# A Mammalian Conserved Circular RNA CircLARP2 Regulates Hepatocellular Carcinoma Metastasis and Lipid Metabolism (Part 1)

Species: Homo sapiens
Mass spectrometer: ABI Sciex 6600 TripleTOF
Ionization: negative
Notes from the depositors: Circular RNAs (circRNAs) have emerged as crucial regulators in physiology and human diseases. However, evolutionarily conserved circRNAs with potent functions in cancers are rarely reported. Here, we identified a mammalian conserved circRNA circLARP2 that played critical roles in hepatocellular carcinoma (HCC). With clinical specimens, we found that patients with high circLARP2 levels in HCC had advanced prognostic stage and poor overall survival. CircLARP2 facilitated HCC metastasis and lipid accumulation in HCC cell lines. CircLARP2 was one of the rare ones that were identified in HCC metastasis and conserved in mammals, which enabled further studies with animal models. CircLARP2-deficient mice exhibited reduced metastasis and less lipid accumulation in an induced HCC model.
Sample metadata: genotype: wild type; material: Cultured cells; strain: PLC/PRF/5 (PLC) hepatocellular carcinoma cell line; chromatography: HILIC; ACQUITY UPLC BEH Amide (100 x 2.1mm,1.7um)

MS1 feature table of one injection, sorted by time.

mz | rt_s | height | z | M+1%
643.8533 | 1276 | 3.5e5 | - | -
575.8654 | 1276 | 3.4e5 | - | -
918.8117 | 1276 | 3.2e5 | - | -
766.8633 | 1276 | 3.2e5 | - | -
779.8292 | 1276 | 2.6e5 | - | -
824.8178 | 1276 | 2.3e5 | - | -
716.8455 | 1276 | 2.2e5 | - | -
424.9297 | 1276 | 2.1e5 | - | -
934.7854 | 1276 | 1.9e5 | 1 | 51
632.9267 | 1276 | 1.7e5 | - | -
387.1161 | 1276 | 1.5e5 | - | -
1080.7896 | 1276 | 1.3e5 | - | -
622.8966 | 1276 | 1.2e5 | - | -
732.8649 | 1276 | 1.2e5 | - | -
747.8410 | 1276 | 1.0e5 | - | -
786.8464 | 1277 | 3.9e5 | 1 | 27
850.8237 | 1277 | 3.8e5 | - | -
996.8281 | 1277 | 3.0e5 | 1 | 26
834.8520 | 1277 | 2.9e5 | - | -
854.8346 | 1277 | 2.9e5 | - | -
1012.8023 | 1277 | 2.4e5 | 1 | 39
756.8303 | 1277 | 2.3e5 | - | -
762.8530 | 1277 | 2.0e5 | - | -
1064.8160 | 1277 | 1.9e5 | - | -
902.8402 | 1277 | 1.6e5 | - | -
830.8396 | 1277 | 1.4e5 | - | -
908.7822 | 1277 | 1.4e5 | - | -
983.7932 | 1277 | 1.3e5 | 1 | 65
690.8836 | 1277 | 1.2e5 | - | -
970.8277 | 1277 | 1.2e5 | - | -
846.8124 | 1277 | 1.2e5 | - | -
1051.7777 | 1277 | 1.1e5 | - | -
898.8277 | 1277 | 1.1e5 | - | -
863.7921 | 1277 | 1.0e5 | - | -
621.8636 | 1277 | 1.0e5 | - | -
841.8021 | 1277 | 9.7e4 | - | -
521.9154 | 1278 | 3.7e5 | - | -
562.9013 | 1278 | 2.5e5 | - | -
688.8419 | 1278 | 2.3e5 | - | -
892.8061 | 1278 | 2.0e5 | - | -
960.7913 | 1278 | 1.7e5 | 1 | 47
915.8044 | 1278 | 1.6e5 | 1 | 46
719.8629 | 1278 | 1.4e5 | - | -
748.8414 | 1278 | 1.2e5 | - | -
715.8515 | 1278 | 1.1e5 | - | -
735.8427 | 1278 | 9.7e4 | - | -
1148.7785 | 1278 | 9.7e4 | - | -
650.8710 | 1279 | 5.6e5 | 1 | 23
698.8755 | 1279 | 3.4e5 | - | -
558.8900 | 1279 | 2.1e5 | - | -
847.8160 | 1279 | 2.0e5 | - | -
620.8567 | 1279 | 1.6e5 | - | -
611.8641 | 1279 | 1.5e5 | - | -
1006.7843 | 1279 | 1.4e5 | - | -
702.8808 | 1279 | 1.3e5 | - | -
780.8312 | 1279 | 1.3e5 | - | -
825.8266 | 1279 | 1.2e5 | - | -
964.8096 | 1279 | 1.2e5 | - | -
770.8683 | 1279 | 1.2e5 | - | -
642.8489 | 1279 | 1.2e5 | - | -
407.9009 | 1279 | 1.1e5 | - | -
617.8534 | 1279 | 1.1e5 | - | -
706.8599 | 1279 | 9.6e4 | - | -
582.8831 | 1280 | 7.0e5 | - | -
630.8884 | 1280 | 3.5e5 | - | -
343.9964 | 1280 | 2.8e5 | - | -
694.8659 | 1280 | 2.1e5 | - | -
494.9135 | 1280 | 2.0e5 | - | -
802.8220 | 1280 | 1.9e5 | 1 | 40
870.8098 | 1280 | 1.8e5 | 1 | 45
634.8924 | 1280 | 1.7e5 | - | -
852.8226 | 1280 | 1.5e5 | - | -
566.9046 | 1280 | 1.5e5 | - | -
938.7972 | 1280 | 1.4e5 | 1 | 48
990.8118 | 1280 | 1.4e5 | - | -
710.8360 | 1280 | 1.4e5 | - | -
800.8088 | 1280 | 1.3e5 | - | -
855.8384 | 1280 | 1.2e5 | - | -
980.7839 | 1280 | 1.1e5 | - | -
1028.7801 | 1280 | 1.1e5 | - | -
920.8096 | 1280 | 1.1e5 | - | -
552.8734 | 1280 | 1.0e5 | - | -
799.8230 | 1280 | 9.9e4 | - | -
667.8572 | 1280 | 9.5e4 | - | -
626.8778 | 1281 | 2.5e5 | - | -
922.8220 | 1281 | 2.3e5 | 1 | 37
760.8469 | 1281 | 1.9e5 | - | -
734.8325 | 1281 | 1.7e5 | - | -
844.8061 | 1281 | 1.7e5 | - | -
498.9171 | 1281 | 1.7e5 | - | -
840.7937 | 1281 | 1.4e5 | - | -
896.8215 | 1281 | 1.3e5 | 1 | 60
1048.7703 | 1281 | 1.1e5 | - | -
818.8044 | 1281 | 1.1e5 | - | -
988.7971 | 1281 | 9.3e4 | - | -
718.8589 | 1282 | 4.8e5 | - | -
692.8586 | 1282 | 2.4e5 | - | -
776.8184 | 1282 | 1.7e5 | - | -
886.7917 | 1282 | 1.2e5 | - | -
637.8364 | 1282 | 1.0e5 | - | -
362.9425 | 1283 | 2.6e5 | - | -
666.8443 | 1283 | 2.2e5 | - | -
708.8319 | 1283 | 2.1e5 | - | -
640.8440 | 1283 | 2.1e5 | - | -
430.9295 | 1283 | 1.9e5 | - | -
828.8334 | 1283 | 1.8e5 | 1 | 52
848.8188 | 1283 | 1.2e5 | - | -
583.8870 | 1283 | 1.1e5 | - | -
514.8954 | 1284 | 7.4e5 | - | -
556.8838 | 1284 | 3.2e5 | - | -
488.8966 | 1284 | 2.7e5 | - | -
504.8680 | 1284 | 1.8e5 | - | -
912.7946 | 1284 | 1.5e5 | - | -
778.8240 | 1284 | 1.4e5 | - | -
490.9021 | 1284 | 1.2e5 | - | -
682.8310 | 1284 | 1.1e5 | - | -
598.8560 | 1286 | 1.9e5 | - | -
705.8251 | 1286 | 1.2e5 | - | -
860.7869 | 1286 | 9.5e4 | - | -
530.8688 | 1287 | 1.6e5 | - | -
624.8712 | 1288 | 2.7e5 | - | -
750.8172 | 1288 | 1.3e5 | - | -
746.8020 | 1289 | 1.3e5 | - | -
822.8169 | 1289 | 1.1e5 | - | -
572.8560 | 1290 | 2.0e5 | - | -
614.8433 | 1290 | 1.2e5 | - | -
792.8008 | 1292 | 1.2e5 | - | -
678.8181 | 1292 | 9.3e4 | 1 | 66
656.8283 | 1294 | 1.2e5 | - | -
404.9311 | 1294 | 1.0e5 | - | -
254.9179 | 1297 | 6.4e5 | - | -
390.8933 | 1297 | 2.4e5 | - | -
458.8821 | 1297 | 1.5e5 | - | -
244.8889 | 1297 | 1.0e5 | - | -
294.9546 | 1298 | 2.6e5 | - | -
336.9433 | 1298 | 1.5e5 | - | -
526.8709 | 1298 | 1.2e5 | - | -
588.8407 | 1300 | 1.4e5 | - | -
724.8153 | 1301 | 1.0e5 | - | -
268.9553 | 1302 | 1.1e5 | - | -
322.9057 | 1303 | 3.3e5 | - | -
452.8639 | 1303 | 2.5e5 | 1 | 12
260.8745 | 1303 | 1.1e5 | - | -
232.9358 | 1305 | 1.1e5 | - | -
520.8523 | 1310 | 1.7e5 | - | -
316.8887 | 1314 | 3.7e5 | - | -
401.0796 | 1314 | 1.3e5 | - | -
384.8758 | 1315 | 2.8e5 | - | -
582.8237 | 1316 | 1.2e5 | - | -
232.9230 | 1318 | 1.0e5 | - | -
310.8718 | 1324 | 1.8e5 | - | -
248.9009 | 1325 | 5.5e5 | - | -
378.8590 | 1325 | 1.5e5 | - | -
650.8109 | 1325 | 1.1e5 | - | -
226.9186 | 1327 | 2.5e5 | - | -
514.8352 | 1327 | 1.3e5 | - | -
446.8466 | 1331 | 1.6e5 | - | -
842.8007 | 1387 | 9.6e4 | - | -
